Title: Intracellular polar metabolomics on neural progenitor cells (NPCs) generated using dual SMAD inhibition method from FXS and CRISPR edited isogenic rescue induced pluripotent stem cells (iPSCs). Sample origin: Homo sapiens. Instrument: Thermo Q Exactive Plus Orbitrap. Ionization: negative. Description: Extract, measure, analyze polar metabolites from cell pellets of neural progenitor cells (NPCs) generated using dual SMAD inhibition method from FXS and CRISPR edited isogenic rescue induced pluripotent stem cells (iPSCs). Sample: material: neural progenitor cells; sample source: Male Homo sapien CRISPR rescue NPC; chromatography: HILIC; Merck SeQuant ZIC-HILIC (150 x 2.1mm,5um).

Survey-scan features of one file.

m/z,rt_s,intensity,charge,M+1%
97.180,149,1.1e5,-,-
238.085,149,1.1e5,-,-
246.100,149,1.1e5,-,-
227.068,149,1.0e5,-,-
231.100,149,9.5e4,-,-
250.085,149,8.4e4,-,-
280.132,149,8.2e4,-,-
238.073,149,8.0e4,-,-
263.105,149,8.0e4,-,-
172.990,150,6.3e5,-,-
324.798,150,4.0e5,-,-
162.077,150,3.6e5,-,-
326.795,150,3.6e5,-,-
92.927,150,2.8e5,-,-
142.040,150,2.1e5,-,-
120.896,150,1.5e5,-,-
222.078,150,9.5e4,-,-
231.088,150,9.4e4,-,-
90.970,150,8.4e4,-,-
273.111,150,7.6e4,-,-
226.891,152,5.1e5,-,-
94.924,152,1.9e5,-,-
121.028,152,1.7e5,-,-
121.903,153,3.0e5,-,-
118.909,153,2.9e5,-,-
116.912,153,2.7e5,-,-
118.861,153,2.0e5,-,-
120.895,153,2.0e5,-,-
116.865,153,1.9e5,-,-
334.862,153,1.4e5,-,-
116.079,153,1.2e5,-,-
137.023,153,1.2e5,-,-
116.915,153,1.1e5,-,-
336.859,153,9.3e4,-,-
78.958,153,8.4e4,-,-
95.024,155,7.4e5,-,-
138.066,155,6.4e5,-,-
108.055,155,5.6e5,-,-
160.051,155,5.4e5,-,-
94.003,155,4.8e5,-,-
196.062,155,3.9e5,-,-
150.030,155,3.6e5,-,-
152.045,155,3.4e5,-,-
155.035,155,3.3e5,-,-
146.054,155,3.1e5,-,-
132.019,155,3.1e5,-,-
166.061,155,3.0e5,-,-
140.045,155,2.9e5,-,-
104.024,155,2.7e5,-,-
199.062,155,2.5e5,-,-
205.072,155,2.3e5,-,-
118.004,155,2.2e5,-,-
122.071,155,2.2e5,-,-
229.084,155,2.1e5,-,-
218.068,155,1.7e5,-,-
197.083,155,1.6e5,-,-
95.060,155,1.6e5,-,-
141.066,155,1.6e5,-,-
118.945,155,1.5e5,-,-
116.947,155,1.5e5,-,-
96.044,155,1.5e5,-,-
100.998,155,1.4e5,-,-
266.090,155,1.4e5,-,-
189.041,155,1.3e5,-,-
146.046,155,1.3e5,-,-
118.912,155,1.3e5,-,-
226.109,155,1.1e5,-,-
78.917,155,1.1e5,-,-
244.120,155,9.5e4,-,-
239.068,155,9.0e4,-,-
743.543,155,9.0e4,-,-
189.089,155,8.4e4,-,-
110.035,156,9.1e5,-,-
99.019,156,6.7e5,-,-
108.019,156,6.0e5,-,-
76.003,156,4.8e5,-,-
200.093,156,4.0e5,-,-
135.066,156,3.7e5,-,-
111.055,156,3.5e5,-,-
160.062,156,3.5e5,-,-
138.030,156,3.4e5,-,-
97.039,156,3.2e5,-,-
151.061,156,2.4e5,-,-
137.046,156,2.4e5,-,-
162.030,156,2.3e5,-,-
147.030,156,2.3e5,-,-
113.034,156,2.2e5,-,-
98.035,156,2.1e5,-,-
177.041,156,1.8e5,-,-
203.057,156,1.6e5,-,-
215.093,156,1.3e5,-,-
121.003,156,1.3e5,-,-
178.072,156,1.3e5,-,-
155.045,156,1.2e5,-,-
165.040,156,1.1e5,-,-
73.016,156,1.1e5,-,-
123.066,156,9.7e4,-,-
165.066,156,9.6e4,-,-
126.027,156,8.7e4,-,-
111.044,156,8.3e4,-,-
129.037,156,8.2e4,-,-
75.007,157,9.1e5,-,-
80.915,157,1.7e5,-,-
215.068,157,8.6e4,-,-
140.950,159,3.8e5,-,-
171.011,159,3.4e5,-,-
142.948,159,2.6e5,-,-
149.000,159,1.6e5,-,-
151.039,159,1.4e5,-,-
89.036,159,1.3e5,-,-
104.974,160,1.5e5,-,-
93.000,162,9.0e4,-,-
184.097,162,8.9e4,-,-
131.035,163,9.1e5,-,-
169.097,163,3.4e5,-,-
182.046,163,1.2e5,-,-
106.043,163,8.1e4,-,-
152.034,163,8.1e4,-,-
218.068,163,8.1e4,-,-
154.983,163,8.1e4,-,-
220.083,163,7.8e4,-,-
220.065,165,1.4e5,-,-
185.111,165,1.2e5,-,-
139.006,166,1.8e5,-,-
74.989,166,1.7e5,-,-
137.939,166,1.4e5,-,-
138.055,166,7.7e4,-,-
164.071,168,7.6e4,-,-
155.118,169,9.9e4,-,-
279.102,169,2.0e5,-,-
156.943,170,8.8e4,-,-
115.039,172,6.3e5,-,-
209.045,172,1.6e5,-,-
294.179,172,8.1e4,-,-
234.100,173,9.1e4,-,-
90.970,173,8.0e4,-,-
98.948,175,7.7e5,-,-
204.124,175,1.6e5,-,-
136.998,178,1.3e5,-,-
95.060,178,7.7e4,-,-
127.075,178,7.6e4,-,-
233.096,178,3.7e5,-,-
96.984,179,8.7e4,-,-
191.057,180,4.2e5,-,-
190.965,180,3.0e5,-,-
102.063,180,1.4e5,-,-
172.070,180,1.3e5,-,-
119.043,180,8.7e4,-,-
154.998,180,8.3e4,-,-
149.054,180,8.0e4,-,-
123.066,180,7.8e4,-,-
181.051,180,7.6e4,-,-
76.003,182,3.2e5,-,-
188.092,182,2.6e5,-,-
192.049,182,1.7e5,-,-
97.003,182,1.5e5,-,-
115.014,182,1.3e5,-,-
218.068,182,1.3e5,-,-
123.030,182,1.2e5,-,-
76.987,182,1.2e5,-,-
154.061,182,1.2e5,-,-
79.029,182,1.2e5,-,-
180.077,182,1.2e5,-,-
213.078,182,1.1e5,-,-
197.082,182,1.1e5,-,-
108.032,182,1.1e5,-,-
97.065,182,9.9e4,-,-
137.046,182,9.8e4,-,-
175.025,182,9.6e4,-,-
84.044,182,8.6e4,-,-
160.070,182,8.4e4,-,-
187.081,182,8.0e4,-,-
135.038,182,7.8e4,-,-
235.021,183,3.9e5,-,-
364.020,183,1.8e5,-,-
340.203,183,9.1e4,-,-
298.157,184,8.7e4,-,-
148.043,185,1.4e5,-,-
194.905,188,7.1e5,-,-
265.148,188,3.5e5,-,-
312.172,188,2.2e5,-,-
277.060,188,1.4e5,-,-
238.128,188,1.2e5,-,-
143.070,188,1.2e5,-,-
122.032,188,1.1e5,-,-
152.034,188,1.0e5,-,-
129.038,188,9.8e4,-,-
131.035,189,8.3e5,-,-
116.927,189,7.5e5,-,-
125.035,189,6.5e5,-,-
241.083,189,6.0e5,-,-
135.011,189,3.1e5,-,-
148.014,189,1.7e5,-,-
79.956,189,1.3e5,-,-
95.013,189,1.2e5,-,-
103.998,189,9.3e4,-,-
126.929,189,9.1e4,-,-
325.185,189,9.0e5,-,-
297.153,189,4.1e5,-,-
237.124,191,8.9e5,-,-
176.020,191,1.2e5,-,-
128.885,191,8.4e4,-,-
220.101,191,7.7e4,-,-
339.200,192,3.9e5,-,-
142.050,192,3.2e5,-,-
239.140,192,2.7e5,-,-
123.901,192,1.5e5,-,-
117.927,192,1.2e5,-,-
210.931,192,1.1e5,-,-
128.927,193,2.3e5,-,-
128.927,193,2.2e5,-,-
170.081,193,1.4e5,-,-
85.945,193,1.2e5,-,-
76.003,195,4.0e5,-,-
94.003,195,3.8e5,-,-
135.970,195,3.3e5,-,-
126.941,195,3.0e5,-,-
97.003,195,2.2e5,-,-
238.108,195,1.8e5,-,-
104.024,195,1.7e5,-,-
188.002,195,1.4e5,-,-
99.044,195,1.1e5,-,-
137.046,195,1.0e5,-,-
121.003,195,1.0e5,-,-
170.046,195,9.3e4,-,-
153.066,195,8.6e4,-,-
135.038,195,8.0e4,-,-
103.002,195,8.0e4,-,-
128.939,196,1.4e5,-,-
180.077,196,1.2e5,-,-
126.055,196,1.1e5,-,-
136.990,196,8.0e4,-,-
357.062,196,7.5e4,-,-
126.940,198,2.2e5,-,-
158.081,198,1.7e5,-,-
195.905,198,1.3e5,-,-
132.867,198,1.1e5,-,-
146.027,199,1.0e5,-,-
124.990,201,3.5e5,-,-
187.073,201,1.0e5,-,-
106.036,201,8.8e4,-,-
201.089,201,8.4e4,-,-
140.034,202,1.6e5,-,-
96.959,202,1.3e5,-,-
219.081,202,1.1e5,-,-
129.038,202,1.0e5,-,-
120.995,203,6.6e5,-,-
106.980,203,5.5e5,-,-
174.022,203,4.3e5,-,-
220.028,203,3.1e5,1,17
79.956,203,1.8e5,-,-
131.035,205,9.0e5,-,-
177.041,205,1.8e5,-,-
104.024,205,9.0e4,-,-
153.981,206,1.8e5,-,-
157.013,206,7.7e4,-,-
302.172,208,1.0e5,-,-
186.113,208,8.7e4,-,-
117.055,209,1.9e5,-,-
248.023,211,1.8e5,-,-
180.077,211,1.1e5,-,-
100.003,211,1.0e5,-,-
164.034,211,8.2e4,-,-
215.057,211,8.2e4,-,-
76.003,212,3.8e5,-,-
151.061,212,1.8e5,-,-
147.030,212,1.8e5,-,-
115.050,212,1.8e5,-,-
205.073,212,1.8e5,-,-
137.046,212,1.5e5,-,-
94.040,212,1.5e5,-,-
117.045,212,1.2e5,-,-
95.060,212,1.2e5,-,-
158.054,212,1.1e5,-,-
219.088,212,1.1e5,-,-
165.041,212,1.1e5,-,-
149.054,212,1.1e5,-,-
154.061,212,1.1e5,-,-
155.045,212,1.0e5,-,-
174.041,212,9.9e4,-,-
187.073,212,9.7e4,-,-
189.089,212,9.4e4,-,-
231.100,212,9.0e4,-,-
106.036,212,9.0e4,-,-
149.071,212,8.9e4,-,-
186.041,212,8.4e4,-,-
106.048,212,7.8e4,-,-
175.025,212,7.7e4,-,-
126.027,214,8.9e4,-,-
149.994,215,7.7e4,-,-
93.045,216,1.7e5,-,-
170.046,216,1.0e5,-,-
100.998,216,1.0e5,-,-
212.057,216,9.5e4,-,-
144.019,216,8.7e4,-,-
84.019,216,8.7e4,-,-
203.997,218,2.1e5,-,-
154.983,218,1.5e5,-,-
220.084,218,8.3e4,-,-
103.002,218,7.5e4,-,-
112.984,219,6.0e5,-,-
122.060,221,1.1e5,-,-
133.991,222,3.1e5,-,-
150.055,224,7.7e5,-,-
138.055,224,1.7e5,-,-
234.921,224,1.1e5,-,-
90.026,224,7.5e4,-,-
152.001,225,5.6e5,-,-
326.188,225,1.8e5,-,-
191.082,226,3.0e5,-,-
149.082,226,8.7e4,-,-
127.039,228,1.0e5,-,-
190.061,228,9.6e4,-,-
92.032,228,8.6e4,-,-
166.050,229,4.0e5,-,-
100.998,229,1.6e5,-,-
84.019,229,1.0e5,-,-
178.073,229,1.0e5,-,-
119.043,229,9.5e4,-,-
73.016,229,8.6e4,-,-
103.002,229,8.0e4,-,-
145.013,231,3.0e5,-,-
127.003,231,1.4e5,-,-
136.039,231,1.0e5,-,-
123.066,231,8.4e4,-,-
168.049,231,7.9e4,-,-
139.039,231,7.6e4,-,-
233.924,232,1.4e5,-,-
144.066,232,1.0e5,-,-
155.070,232,8.9e4,-,-
94.976,232,8.1e4,-,-
174.961,232,7.6e4,-,-
208.934,234,2.8e5,-,-
136.990,234,1.6e5,-,-
135.038,234,8.0e4,-,-
133.013,235,5.1e5,-,-
138.019,235,1.4e5,-,-
272.883,235,9.9e4,-,-
105.018,235,9.4e4,-,-
93.033,236,6.4e5,-,-
192.033,236,6.3e5,1,10
115.014,236,1.6e5,-,-
176.082,236,1.4e5,-,-
217.072,236,1.2e5,-,-
141.066,236,1.2e5,-,-
189.041,236,1.1e5,-,-
121.003,236,1.0e5,-,-
121.059,236,9.8e4,-,-
92.032,236,9.1e4,-,-
141.029,236,8.6e4,-,-
149.071,236,8.3e4,-,-
107.060,236,8.2e4,-,-
197.057,236,7.9e4,-,-
114.055,238,2.5e5,-,-
136.014,238,1.1e5,-,-
218.068,238,1.1e5,-,-
137.046,238,1.0e5,-,-
187.073,238,9.6e4,-,-
149.054,238,9.4e4,-,-
122.054,238,9.1e4,-,-
146.046,238,8.1e4,-,-
123.030,238,7.9e4,-,-
123.066,238,7.5e4,-,-
252.088,238,1.2e5,1,9
174.954,241,3.3e5,-,-
187.108,241,1.2e5,-,-
335.989,241,9.4e4,-,-
292.892,242,2.8e5,-,-
155.946,242,2.0e5,-,-
84.044,242,1.5e5,-,-
286.912,242,1.5e5,-,-
168.049,242,7.6e4,-,-
173.957,244,4.5e5,1,17
76.003,245,3.2e5,-,-
94.003,245,2.7e5,-,-
138.030,245,2.2e5,-,-
98.035,245,1.5e5,-,-
104.024,245,1.3e5,-,-
121.003,245,1.1e5,-,-
165.041,245,1.0e5,-,-
84.019,245,1.0e5,-,-
123.030,245,9.9e4,-,-
212.057,245,9.5e4,-,-
96.044,247,1.1e5,-,-
115.029,247,9.7e4,-,-
144.019,247,8.8e4,-,-
272.126,247,7.8e4,-,-
220.084,247,7.7e4,-,-
156.943,248,1.3e5,-,-
194.939,248,1.3e5,-,-
210.931,248,1.2e5,-,-
100.984,248,1.1e5,-,-
310.902,249,1.9e5,-,-
162.041,249,1.4e5,-,-
179.034,249,7.5e4,-,-
217.119,251,1.5e5,-,-
139.003,251,1.1e5,-,-
150.041,251,1.0e5,-,-
164.057,251,8.1e4,-,-
155.045,252,1.3e5,-,-
